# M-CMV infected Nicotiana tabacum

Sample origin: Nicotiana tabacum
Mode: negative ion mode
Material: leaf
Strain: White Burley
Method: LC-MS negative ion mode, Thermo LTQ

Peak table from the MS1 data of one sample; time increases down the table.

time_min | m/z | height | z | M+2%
3.67 | 446.4 | 1.7e3 | - | -
3.67 | 289.2 | 1.3e3 | - | -
3.67 | 258.3 | 7.8e2 | - | -
3.67 | 350.4 | 6.8e2 | - | -
3.67 | 407.2 | 6.8e2 | - | -
3.67 | 344.6 | 6.6e2 | - | -
3.68 | 698.4 | 1.7e3 | 1 | 24
3.68 | 499.2 | 1.3e3 | 1 | -
3.68 | 324.2 | 1.0e3 | - | -
3.68 | 376.3 | 6.5e2 | - | -
3.68 | 604.0 | 5.3e2 | - | -
3.69 | 221.1 | 3.4e3 | 1 | -
3.69 | 851.3 | 1.4e3 | - | -
3.69 | 837.4 | 1.3e3 | 1 | -
3.69 | 420.3 | 6.7e2 | - | -
3.69 | 603.2 | 5.1e2 | - | -
3.70 | 375.2 | 1.3e3 | - | -
3.70 | 265.0 | 1.1e3 | - | -
3.70 | 372.5 | 9.3e2 | - | -
3.70 | 547.5 | 7.1e2 | - | -
3.70 | 742.4 | 6.0e2 | - | -
3.70 | 449.2 | 2.8e3 | - | -
3.70 | 517.3 | 2.3e3 | 1 | -
3.70 | 272.9 | 9.1e2 | - | -
3.70 | 542.0 | 5.2e2 | - | -
3.70 | 567.3 | 5.0e2 | - | -
3.70 | 612.7 | 5.0e2 | - | -
3.71 | 819.3 | 9.1e2 | - | -
3.71 | 236.4 | 8.2e2 | - | -
3.71 | 595.4 | 7.5e2 | - | -
3.71 | 948.4 | 6.9e2 | - | -
3.71 | 268.1 | 6.9e2 | - | -
3.71 | 252.3 | 5.9e2 | - | -
3.71 | 398.2 | 5.4e2 | - | -
3.72 | 463.3 | 2.0e3 | 1 | 28
3.72 | 509.4 | 2.0e3 | - | -
3.72 | 510.5 | 1.3e3 | - | -
3.72 | 402.3 | 7.6e2 | - | -
3.72 | 714.3 | 5.6e2 | - | -
3.72 | 713.2 | 5.3e2 | - | -
3.73 | 341.3 | 3.4e3 | 1 | -
3.73 | 339.2 | 1.0e3 | - | -
3.73 | 425.2 | 8.2e2 | - | -
3.73 | 491.4 | 7.4e2 | - | -
3.73 | 233.1 | 7.1e2 | - | -
3.73 | 411.1 | 6.0e2 | - | -
3.73 | 272.3 | 5.8e2 | - | -
3.73 | 362.8 | 5.7e2 | - | -
3.73 | 585.4 | 5.4e2 | - | -
3.73 | 351.3 | 5.4e2 | - | -
3.73 | 378.5 | 5.4e2 | - | -
3.73 | 659.0 | 5.0e2 | - | -
3.74 | 275.1 | 9.1e2 | - | -
3.74 | 364.2 | 8.8e2 | - | -
3.74 | 405.2 | 7.5e2 | - | -
3.74 | 224.2 | 7.0e2 | - | -
3.74 | 389.4 | 6.3e2 | - | -
3.74 | 316.2 | 6.3e2 | - | -
3.74 | 381.2 | 5.4e2 | - | -
3.74 | 661.4 | 5.0e2 | - | -
3.75 | 321.2 | 2.8e3 | 1 | -
3.75 | 253.2 | 2.3e3 | - | -
3.75 | 803.4 | 1.6e3 | 1 | -
3.75 | 417.3 | 7.7e2 | - | -
3.75 | 367.1 | 6.6e2 | - | -
3.75 | 385.2 | 5.5e2 | - | -
3.76 | 86.3 | 1.6e3 | - | -
3.76 | 238.4 | 7.5e2 | - | -
3.76 | 424.2 | 6.7e2 | - | -
3.76 | 721.3 | 5.2e2 | - | -
3.76 | 419.3 | 5.2e2 | - | -
3.76 | 293.2 | 2.5e3 | - | -
3.76 | 291.3 | 2.2e3 | - | -
3.76 | 160.4 | 2.2e3 | - | -
3.76 | 938.1 | 9.1e2 | 1 | -
3.76 | 617.4 | 7.5e2 | - | -
3.76 | 600.4 | 5.1e2 | - | -
3.76 | 308.2 | 5.0e2 | - | -
3.77 | 337.2 | 1.8e3 | 1 | -
3.77 | 539.1 | 7.8e2 | - | -
3.77 | 579.3 | 7.0e2 | - | -
3.77 | 383.3 | 6.4e2 | - | -
3.77 | 578.3 | 5.8e2 | - | -
3.77 | 627.4 | 5.7e2 | - | -
3.77 | 597.4 | 5.3e2 | - | -
3.78 | 289.2 | 3.1e3 | 1 | -
3.78 | 349.3 | 1.8e3 | - | -
3.78 | 373.1 | 1.6e3 | - | -
3.78 | 487.4 | 1.0e3 | 1 | -
3.78 | 388.4 | 1.0e3 | - | -
3.78 | 629.3 | 8.6e2 | - | -
3.78 | 577.5 | 7.7e2 | - | -
3.78 | 437.3 | 7.6e2 | - | -
3.79 | 443.3 | 1.3e3 | - | -
3.79 | 461.3 | 1.2e3 | - | -
3.79 | 387.2 | 1.1e3 | - | -
3.79 | 409.1 | 8.1e2 | - | -
3.79 | 601.3 | 5.5e2 | - | -
3.79 | 416.4 | 5.4e2 | - | -
3.79 | 705.1 | 5.2e2 | - | -
